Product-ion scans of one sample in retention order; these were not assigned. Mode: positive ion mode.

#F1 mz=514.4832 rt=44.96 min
w [up to 4%]: m/z 101.085; 109.021; 121.145; 187.206; 243.024; 284.033; 285.214; 356.773; 384.938; 386.323; 400.968; 403.083; 455.237; 456.355
m [4 to 15%]: m/z 357.761; 371.860; 385.872; 399.996; 412.436; 431.785
s [15 to 50%]: m/z 89.048
vs [over 50%]: m/z 88.029

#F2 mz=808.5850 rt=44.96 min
w [up to 4%]: m/z 104.131; 124.976; 184.944; 537.494; 603.584
m [4 to 15%]: m/z 86.071; 147.063; 625.545; 749.522
vs [over 50%]: m/z 184.051

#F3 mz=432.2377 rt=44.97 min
w [up to 4%]: m/z 74.039; 88.051; 89.029; 110.991; 114.002; 133.112; 138.917; 239.217; 281.255; 397.224; 415.401
m [4 to 15%]: m/z 69.008; 98.993; 128.984; 146.958; 166.998; 355.275; 361.340; 361.949
s [15 to 50%]: m/z 134.960; 432.235
vs [over 50%]: m/z 119.090

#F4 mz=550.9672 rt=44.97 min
w [up to 4%]: m/z 149.028; 221.082; 222.157; 225.113; 226.055; 226.916; 228.031; 239.171; 241.080; 296.087; 300.945; 372.005; 384.221; 398.719; 425.750
m [4 to 15%]: m/z 240.120; 357.058; 383.773
s [15 to 50%]: m/z 468.886; 510.943
vs [over 50%]: m/z 384.767; 426.773

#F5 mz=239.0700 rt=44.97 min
m [4 to 15%]: m/z 58.926; 69.096; 83.026; 85.070; 109.016; 119.111; 121.150; 133.002; 148.945; 182.859; 192.972; 197.084
s [15 to 50%]: m/z 56.963; 72.900; 81.089; 89.000; 95.070; 97.028; 105.039; 162.910
vs [over 50%]: m/z 91.066; 221.047

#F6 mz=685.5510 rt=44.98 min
w [up to 4%]: m/z 95.061; 166.868; 224.876; 282.206; 286.028; 342.032; 611.697
m [4 to 15%]: m/z 72.908; 81.004; 109.053; 202.172; 299.161; 355.074; 356.172; 358.779; 359.424; 429.050; 430.060; 567.710
s [15 to 50%]: m/z 360.156; 685.559
vs [over 50%]: m/z 570.641

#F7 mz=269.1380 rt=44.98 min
m [4 to 15%]: m/z 55.919; 69.040; 83.098; 84.036; 95.121; 98.009; 109.087; 141.985; 143.165; 154.028; 163.091; 174.955; 210.220; 241.881
s [15 to 50%]: m/z 71.022; 85.056; 158.082; 168.073; 228.073
vs [over 50%]: m/z 56.981; 99.033; 100.011

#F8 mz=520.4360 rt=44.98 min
m [4 to 15%]: m/z 74.067; 85.075; 86.090; 88.109; 158.996; 159.975; 161.189; 227.192; 239.158; 264.134; 266.151; 299.036; 299.840; 324.208; 337.323; 381.113; 383.371; 415.780; 485.305
s [15 to 50%]: m/z 502.514
vs [over 50%]: m/z 102.118; 184.028

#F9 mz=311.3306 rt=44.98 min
w [up to 4%]: m/z 81.042; 88.072; 95.064; 101.002; 109.146; 123.152; 127.121; 134.868; 209.076; 238.198; 293.155
m [4 to 15%]: m/z 56.988; 70.928; 85.078; 97.095; 111.054; 226.973
s [15 to 50%]: m/z 72.951; 91.089; 224.985
vs [over 50%]: m/z 221.126; 239.122

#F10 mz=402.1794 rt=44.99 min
m [4 to 15%]: m/z 91.047; 150.049; 227.896; 295.304; 314.330
s [15 to 50%]: m/z 73.002; 100.006; 149.022; 167.080; 170.993; 221.042; 238.859; 239.252; 299.280; 300.115; 313.958
vs [over 50%]: m/z 99.079; 222.067; 225.059; 226.023; 240.062; 296.098

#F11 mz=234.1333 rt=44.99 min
w [up to 4%]: m/z 93.079
m [4 to 15%]: m/z 56.945; 57.903; 69.062; 70.984; 85.114; 89.070; 96.863; 99.002; 101.079; 122.025; 126.901; 147.063; 177.896; 199.073
s [15 to 50%]: m/z 54.984; 83.060; 129.061
vs [over 50%]: m/z 111.122; 154.994; 173.035; 217.078

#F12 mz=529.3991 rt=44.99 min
w [up to 4%]: m/z 60.049; 123.056; 125.065; 145.113; 151.094; 202.079; 219.233; 258.238; 284.140; 305.088; 361.204; 395.332; 401.101; 405.435; 411.206; 455.072
m [4 to 15%]: m/z 85.006
s [15 to 50%]: m/z 103.098; 511.373
vs [over 50%]: m/z 102.110; 104.116; 184.035

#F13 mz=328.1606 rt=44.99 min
w [up to 4%]: m/z 67.042; 68.974; 71.101; 82.979; 88.072; 90.126; 97.090; 102.116; 227.020; 229.949; 282.293; 310.306
m [4 to 15%]: m/z 57.005; 72.904; 90.993; 152.990; 233.926
s [15 to 50%]: m/z 98.932; 225.045
vs [over 50%]: m/z 221.028; 239.019; 328.162

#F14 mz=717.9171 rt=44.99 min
s [15 to 50%]: m/z 356.663; 386.952; 401.690; 443.734; 495.945; 510.843; 513.157; 516.689; 517.822; 523.813; 543.938; 544.735; 545.062; 552.853; 565.920; 581.091; 607.896; 667.909
vs [over 50%]: m/z 428.798; 470.734; 485.861; 512.823

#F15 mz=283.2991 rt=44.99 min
w [up to 4%]: m/z 56.903; 68.954; 71.054; 81.089; 83.044; 85.085; 95.040; 97.108; 109.128; 111.121; 167.086; 210.923
m [4 to 15%]: m/z 54.939
s [15 to 50%]: m/z 88.091
vs [over 50%]: m/z 142.000

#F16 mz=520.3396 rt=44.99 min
w [up to 4%]: m/z 148.866; 150.018; 161.122; 166.990; 337.068; 382.187
m [4 to 15%]: m/z 74.044; 85.013; 86.114; 88.098; 159.032; 159.885; 238.948; 264.243; 299.093; 299.984; 383.234; 502.457; 502.855
vs [over 50%]: m/z 102.029; 104.079; 184.094

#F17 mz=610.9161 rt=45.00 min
m [4 to 15%]: m/z 91.016; 221.021; 239.244; 285.301; 285.849; 300.191; 303.053; 304.057; 356.791; 399.729; 420.862; 441.806; 489.980; 542.815
s [15 to 50%]: m/z 354.933; 355.248; 384.682; 426.764; 469.103; 510.983; 514.821
vs [over 50%]: m/z 356.080

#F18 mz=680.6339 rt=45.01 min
m [4 to 15%]: m/z 102.118; 210.138; 238.077; 403.688; 430.668; 437.193; 471.825; 472.945; 511.085; 514.687; 529.751; 556.117; 589.012; 591.745
s [15 to 50%]: m/z 439.218; 556.945; 662.547; 663.463
vs [over 50%]: m/z 312.330; 495.356; 551.466; 607.420

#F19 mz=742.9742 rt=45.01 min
m [4 to 15%]: m/z 86.034; 355.700; 398.481; 410.898; 453.923; 467.998; 482.829; 483.693; 562.000; 569.839; 577.621; 620.297; 700.877; 724.710
s [15 to 50%]: m/z 411.794; 468.756; 495.920; 509.772; 619.875
vs [over 50%]: m/z 184.056; 510.801; 537.924

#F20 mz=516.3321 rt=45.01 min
w [up to 4%]: m/z 89.115; 90.894; 120.864; 127.035; 133.101; 134.919; 147.116; 155.175; 191.038; 202.113; 281.130; 327.261; 415.062; 428.869; 481.557; 498.526; 499.320
m [4 to 15%]: m/z 85.089; 88.112; 355.281
s [15 to 50%]: m/z 119.082
vs [over 50%]: m/z 102.133

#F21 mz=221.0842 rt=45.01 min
w [up to 4%]: m/z 69.042; 109.004; 111.080; 123.064; 125.023; 139.047; 162.987; 167.062; 181.182; 205.084
m [4 to 15%]: m/z 57.005; 75.010; 82.982; 92.061; 92.991; 95.036; 121.086; 177.083; 208.997
s [15 to 50%]: m/z 73.026; 90.993
vs [over 50%]: m/z 148.991

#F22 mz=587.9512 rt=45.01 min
m [4 to 15%]: m/z 354.884; 359.660; 387.031; 387.355; 388.057; 430.063; 439.489; 455.194; 470.846; 481.988; 514.302
s [15 to 50%]: m/z 370.668; 371.131; 387.680; 397.696; 398.140; 412.966; 454.793; 471.839; 513.847
vs [over 50%]: m/z 355.705; 439.833

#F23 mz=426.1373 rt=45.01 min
w [up to 4%]: m/z 56.951; 84.952; 88.048; 110.922; 215.105; 230.858; 256.123; 349.177; 355.038; 365.892; 369.888; 397.849; 399.870; 408.288; 409.138
m [4 to 15%]: m/z 101.009; 202.053; 271.010; 357.902
s [15 to 50%]: m/z 228.988; 383.834
vs [over 50%]: m/z 355.737

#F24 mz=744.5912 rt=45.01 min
w [up to 4%]: m/z 185.067; 337.170; 470.655; 471.177; 496.437; 497.790; 512.708; 526.773; 572.519; 602.578; 604.150; 621.872
s [15 to 50%]: m/z 603.576
vs [over 50%]: m/z 184.005

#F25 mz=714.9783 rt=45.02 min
m [4 to 15%]: m/z 396.748; 425.009
s [15 to 50%]: m/z 121.021; 384.171; 397.764; 398.724; 440.728; 464.836; 466.672; 494.662; 513.797; 521.020; 536.724; 541.913; 562.904; 577.934; 590.816; 605.075
vs [over 50%]: m/z 383.714; 425.698; 467.858; 509.952

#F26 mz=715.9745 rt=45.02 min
s [15 to 50%]: m/z 357.665; 384.728; 399.880; 400.689; 426.794; 427.675; 428.047; 442.740; 468.748; 511.145; 543.919; 551.016; 564.908; 565.737; 593.020; 606.986
vs [over 50%]: m/z 385.749; 469.804; 484.842; 511.980; 515.810; 579.911

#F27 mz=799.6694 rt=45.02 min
w [up to 4%]: m/z 87.965; 104.090; 124.973; 149.111; 184.962; 201.100; 311.118; 357.007; 423.755; 489.973; 494.064; 497.443; 515.100; 518.986; 521.468; 523.374; 579.660; 710.730; 740.143; 756.802
m [4 to 15%]: m/z 142.021
vs [over 50%]: m/z 184.082

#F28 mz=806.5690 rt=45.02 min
w [up to 4%]: m/z 124.977; 146.876; 496.377; 601.558
m [4 to 15%]: m/z 86.078; 623.463; 747.575
vs [over 50%]: m/z 184.017

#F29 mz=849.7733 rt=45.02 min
m [4 to 15%]: m/z 70.976; 81.046; 109.055; 151.192; 161.028; 247.148; 314.296; 576.904; 577.251; 794.915
s [15 to 50%]: m/z 95.044; 97.026; 183.997; 549.522; 551.499; 552.447; 575.535; 577.617; 578.604; 604.433
vs [over 50%]: m/z 550.597; 576.487

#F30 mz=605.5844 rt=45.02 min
m [4 to 15%]: m/z 139.116; 165.087; 193.184
s [15 to 50%]: m/z 66.971; 107.119; 123.140; 137.066; 149.105; 151.159; 247.152; 267.279; 570.551
vs [over 50%]: m/z 69.007; 71.042; 81.031; 97.127; 109.136; 121.077; 135.125; 265.266; 299.299; 346.338

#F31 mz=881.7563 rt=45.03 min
m [4 to 15%]: m/z 134.882; 582.009; 587.388
s [15 to 50%]: m/z 83.114; 184.088; 305.993; 341.246; 551.514; 582.495; 603.454; 604.382; 608.478; 608.834; 625.621
vs [over 50%]: m/z 577.459; 578.575; 579.526; 580.463; 581.526; 599.471; 606.597; 607.640

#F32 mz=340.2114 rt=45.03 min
s [15 to 50%]: m/z 54.953; 58.919; 69.933; 70.987; 84.068; 95.128; 97.106; 109.131; 111.097; 123.040; 148.913; 165.031; 182.061; 193.080; 210.152; 213.166; 221.130; 267.048
vs [over 50%]: m/z 56.978; 82.994; 99.998; 249.113

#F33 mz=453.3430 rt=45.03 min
m [4 to 15%]: m/z 85.046; 88.018; 88.952; 95.078; 100.094; 101.984; 109.126; 133.076; 140.994; 228.209; 239.105; 279.179; 299.034; 307.141; 336.371; 399.388; 413.347; 417.187
s [15 to 50%]: m/z 209.198; 210.178; 336.020
vs [over 50%]: m/z 435.411

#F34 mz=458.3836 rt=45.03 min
m [4 to 15%]: m/z 97.048; 152.980; 199.001; 266.208; 278.939; 285.129; 287.258; 329.207; 344.128; 358.725; 387.164; 399.107
s [15 to 50%]: m/z 73.982; 88.074; 102.127; 138.914; 181.175; 185.054; 215.986
vs [over 50%]: m/z 127.064; 203.135; 308.277

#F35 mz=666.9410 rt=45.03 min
w [up to 4%]: m/z 95.011; 179.119; 189.233; 203.231; 205.200; 215.042; 219.254; 233.176; 287.272
m [4 to 15%]: m/z 135.167; 147.042; 149.178; 161.082; 175.079; 243.203; 257.181; 259.138; 500.829; 515.769; 542.837; 624.838
vs [over 50%]: m/z 369.379

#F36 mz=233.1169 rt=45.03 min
s [15 to 50%]: m/z 68.994; 73.909; 81.057; 92.999; 95.042; 105.104; 107.014; 108.983; 121.100; 135.027; 145.027; 149.081; 158.979; 162.946; 175.086; 178.008; 190.995; 205.062; 217.166
vs [over 50%]: m/z 56.975; 177.019; 215.088

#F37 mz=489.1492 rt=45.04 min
m [4 to 15%]: m/z 75.009; 102.133; 171.045; 188.926; 305.205; 358.849; 360.435; 429.150; 447.021; 454.271; 471.141
s [15 to 50%]: m/z 119.115; 123.098; 135.115; 149.017; 377.179; 418.696; 419.359; 433.151
vs [over 50%]: m/z 105.023; 411.118; 419.019

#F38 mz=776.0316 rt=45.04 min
s [15 to 50%]: m/z 88.072; 355.122; 358.899; 487.180; 513.015; 514.134; 525.075; 528.824; 555.022; 608.923; 609.247; 636.370; 718.713
vs [over 50%]: m/z 470.833; 471.807; 486.817; 517.892; 545.793; 566.627; 581.897; 595.068; 719.185

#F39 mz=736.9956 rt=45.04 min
s [15 to 50%]: m/z 73.956; 373.839; 398.714; 425.734; 426.097; 426.694; 468.008; 468.921; 482.795; 510.844; 512.853; 524.849; 538.569; 567.004; 657.667; 663.334; 675.819
vs [over 50%]: m/z 102.068; 184.062; 509.778; 552.011; 658.094

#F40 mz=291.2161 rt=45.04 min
m [4 to 15%]: m/z 69.049; 71.070; 80.991; 88.911; 97.075; 123.038; 148.928; 163.167; 165.136; 175.041; 219.193; 231.139; 263.133; 272.878
s [15 to 50%]: m/z 58.920; 85.012; 95.010; 105.043; 179.046
vs [over 50%]: m/z 56.941; 120.990; 197.111

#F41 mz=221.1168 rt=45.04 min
w [up to 4%]: m/z 137.066
m [4 to 15%]: m/z 45.903; 57.008; 74.914; 80.894; 82.024; 87.019; 88.052; 93.980; 95.037; 137.926; 162.138; 165.037; 166.110; 194.079; 207.216; 208.077
s [15 to 50%]: m/z 180.067
vs [over 50%]: m/z 72.946; 74.019; 91.041; 92.053

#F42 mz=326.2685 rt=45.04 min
w [up to 4%]: m/z 83.077; 98.956; 115.013; 122.930; 125.066; 210.016; 220.841
m [4 to 15%]: m/z 61.991; 84.992; 88.018; 88.948; 117.115; 120.894; 147.015; 165.043; 182.128; 182.866; 183.222; 284.031
s [15 to 50%]: m/z 56.992; 58.988
vs [over 50%]: m/z 242.046

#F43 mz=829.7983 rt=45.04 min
w [up to 4%]: m/z 83.020; 97.050; 99.063; 109.101; 123.145; 135.087; 285.105; 524.622; 565.487; 571.269; 751.990; 770.472
m [4 to 15%]: m/z 95.048; 184.012; 225.166; 299.098; 550.382; 563.646; 570.112; 646.596
s [15 to 50%]: m/z 523.554
vs [over 50%]: m/z 570.591

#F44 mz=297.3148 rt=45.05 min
m [4 to 15%]: m/z 75.029; 84.945; 93.018; 97.084; 99.083; 125.168; 226.222; 229.022
s [15 to 50%]: m/z 56.990; 69.043; 71.016; 72.996; 83.112; 91.012; 109.117; 111.061; 281.053; 283.027
vs [over 50%]: m/z 54.930; 81.051; 225.077; 227.150

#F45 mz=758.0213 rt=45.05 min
m [4 to 15%]: m/z 148.997; 221.113; 225.055; 281.167; 401.005; 495.849; 503.120; 584.982
s [15 to 50%]: m/z 239.063; 355.058; 356.801; 359.047; 384.798; 415.039; 426.830; 429.061; 468.861; 510.967; 525.915; 552.935
vs [over 50%]: m/z 184.020; 299.103

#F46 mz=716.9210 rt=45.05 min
m [4 to 15%]: m/z 528.016; 565.911
s [15 to 50%]: m/z 357.763; 384.771; 400.653; 401.786; 426.731; 442.739; 468.839; 484.795; 510.927; 522.846; 543.987; 565.027; 592.909
vs [over 50%]: m/z 385.811; 427.833; 469.835; 511.883; 515.821; 579.929; 607.043

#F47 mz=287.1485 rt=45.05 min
m [4 to 15%]: m/z 56.976; 70.934; 83.052; 97.102; 109.055; 121.029; 125.079; 133.084; 135.151; 159.025; 161.024; 171.098; 174.975; 189.137; 241.147
s [15 to 50%]: m/z 55.032; 69.013; 73.018; 95.120; 111.057; 269.095
vs [over 50%]: m/z 99.036

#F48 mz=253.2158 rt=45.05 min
m [4 to 15%]: m/z 68.957; 132.927; 179.049; 192.928
s [15 to 50%]: m/z 66.955; 70.983; 81.086; 83.061; 85.045; 95.089; 97.008; 109.051; 123.090; 137.012; 207.034; 211.033; 228.956; 235.140
vs [over 50%]: m/z 57.023; 98.946; 141.006; 197.211

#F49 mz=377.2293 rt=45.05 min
m [4 to 15%]: m/z 84.930; 97.008; 100.091; 104.852; 109.126; 127.104; 128.841; 131.989; 132.906; 163.092; 220.110; 254.075; 345.215
s [15 to 50%]: m/z 56.974; 71.035; 73.978; 94.976; 185.025; 306.119; 318.370
vs [over 50%]: m/z 336.009; 336.354

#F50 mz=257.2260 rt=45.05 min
s [15 to 50%]: m/z 54.991; 69.005; 71.028; 81.092; 83.048; 85.056; 95.016; 109.125; 119.138; 121.097; 133.113; 135.073; 146.935; 149.048; 160.927; 175.069; 183.161; 215.175; 229.104; 239.053
vs [over 50%]: m/z 56.985; 201.090

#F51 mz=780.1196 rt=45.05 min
m [4 to 15%]: m/z 210.926; 388.842; 441.069; 444.931; 487.564; 518.738; 529.855; 546.104; 546.805; 551.191; 557.000; 569.903; 583.004; 589.094; 719.963; 762.251
s [15 to 50%]: m/z 146.917; 514.992; 575.401; 721.501
vs [over 50%]: m/z 184.028; 597.512

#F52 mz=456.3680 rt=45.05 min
m [4 to 15%]: m/z 71.038; 85.075; 88.091; 95.077; 132.879; 142.997; 167.142; 187.180; 226.183; 230.976; 232.234; 267.152; 295.209; 318.049; 356.378; 356.769; 357.120; 359.001; 386.715; 439.514
s [15 to 50%]: m/z 73.983
vs [over 50%]: m/z 102.116

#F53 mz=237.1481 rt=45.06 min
m [4 to 15%]: m/z 82.984; 105.006; 140.967; 159.032; 161.030
s [15 to 50%]: m/z 56.948; 69.028; 81.072; 93.043; 95.098; 97.114; 107.116; 109.051; 121.085; 134.966; 149.023; 176.994; 181.079; 219.070; 220.039
vs [over 50%]: m/z 58.941; 237.145

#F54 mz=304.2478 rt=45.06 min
w [up to 4%]: m/z 55.052; 57.074; 74.028; 83.064; 95.075; 101.002; 143.083; 158.208; 178.986; 198.890; 286.034
m [4 to 15%]: m/z 70.928; 88.038; 99.032; 113.055; 116.960; 199.207; 214.988; 258.110; 287.129
s [15 to 50%]: m/z 68.982
vs [over 50%]: m/z 111.149

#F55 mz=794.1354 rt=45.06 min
w [up to 4%]: m/z 95.017; 317.126; 510.550; 543.757; 576.352; 658.559
m [4 to 15%]: m/z 124.082; 315.094; 349.264; 438.950; 514.606; 522.848; 543.311; 568.944; 583.077; 583.852; 598.887; 612.400; 690.790; 715.673; 775.894
vs [over 50%]: m/z 183.997

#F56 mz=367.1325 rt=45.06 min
w [up to 4%]: m/z 68.993; 102.053; 238.007; 247.076; 283.226; 315.146
m [4 to 15%]: m/z 56.959; 58.911; 74.027; 86.961; 88.096; 95.041; 141.975; 143.078; 159.023; 295.214; 308.246; 349.999; 353.888
vs [over 50%]: m/z 101.054; 197.088; 197.989

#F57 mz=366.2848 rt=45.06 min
m [4 to 15%]: m/z 71.104; 139.007; 148.934; 237.060
s [15 to 50%]: m/z 58.969; 59.953; 80.953; 83.059; 97.118; 99.054; 109.083; 111.025; 114.980; 116.988; 123.114; 138.075; 157.094; 169.979; 253.153; 349.341
vs [over 50%]: m/z 88.111; 101.031

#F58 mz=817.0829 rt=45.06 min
m [4 to 15%]: m/z 289.144; 383.980; 424.072; 425.680; 466.905; 479.558; 494.831; 510.293; 531.789; 534.881; 536.871; 539.905; 612.558; 620.767; 653.512; 679.017; 735.865; 757.013
s [15 to 50%]: m/z 185.122; 526.091; 633.129
vs [over 50%]: m/z 184.068

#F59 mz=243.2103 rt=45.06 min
s [15 to 50%]: m/z 68.949; 70.957; 81.035; 95.120; 105.124; 106.955; 109.009; 111.088; 121.086; 123.090; 133.094; 135.157; 147.097; 159.029; 173.130; 187.197; 197.074; 215.151; 225.041
vs [over 50%]: m/z 54.918; 56.970; 113.078

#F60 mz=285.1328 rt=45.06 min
s [15 to 50%]: m/z 54.900; 68.935; 70.985; 81.036; 83.059; 85.110; 89.011; 95.078; 109.117; 125.004; 133.015; 149.102; 159.000; 197.132; 267.144
vs [over 50%]: m/z 56.958; 88.064; 98.999; 142.156; 143.010; 144.028; 268.950

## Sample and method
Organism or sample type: Homo sapiens
Acquired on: Orbitrap Eclipse
Material: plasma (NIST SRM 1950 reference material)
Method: MS/MS in quadrupole linear ion trap
Study: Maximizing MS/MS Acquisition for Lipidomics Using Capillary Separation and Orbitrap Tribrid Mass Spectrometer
